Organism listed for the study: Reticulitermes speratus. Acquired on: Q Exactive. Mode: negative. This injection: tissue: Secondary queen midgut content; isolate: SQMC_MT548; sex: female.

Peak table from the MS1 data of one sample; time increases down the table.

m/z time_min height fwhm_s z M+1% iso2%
332.8828 57.21 1.6e4 67 - - -
520.2397 57.21 1.3e4 13 - - -
334.9555 57.21 1.3e4 19 - - -
525.8420 57.24 2.0e4 15 - - -
614.7136 57.24 1.5e4 32 - - -
611.7163 57.27 3.3e4 156 - - -
495.7901 57.27 1.9e4 191 - - -
503.7813 57.27 1.6e4 36 - - -
434.8924 57.27 1.4e4 24 - - -
582.7443 57.31 4.0e4 160 - - -
566.7705 57.31 3.4e4 56 - - -
340.8546 57.31 3.3e4 28 - - -
484.7885 57.31 2.9e4 37 - - -
537.7477 57.31 2.6e4 19 - - -
311.9728 57.31 2.4e4 107 - - -
545.9917 57.31 2.2e4 37 - - -
334.8633 57.31 2.0e4 92 - - -
356.8300 57.31 1.9e4 34 - - -
351.8669 57.31 1.7e4 82 - - -
434.8184 57.31 1.6e4 15 - - -
424.9290 57.31 1.5e4 26 - - -
323.0006 57.31 1.5e4 24 - - -
331.9323 57.31 1.4e4 22 - - -
401.0436 57.35 2.4e4 147 - - -
543.7986 57.35 2.3e4 180 - - -
517.7732 57.35 2.2e4 26 - - -
504.7780 57.35 1.8e4 45 - - -
261.8507 57.35 1.8e4 43 - - -
309.9416 57.35 1.5e4 56 - - -
298.1559 57.35 1.3e4 15 - - -
441.7852 57.38 2.1e4 69 - - -
286.9362 57.38 1.8e4 49 - - -
509.7953 57.38 1.7e4 15 - - -
518.1294 57.38 1.6e4 47 - - -
358.8507 57.38 1.6e4 32 - - -
325.9597 57.38 1.5e4 60 - - -
377.8439 57.38 1.4e4 15 - - -
584.7441 57.42 2.7e4 141 - - -
535.2257 57.46 3.0e4 56 - - -
438.9281 57.46 2.9e4 291 - - -
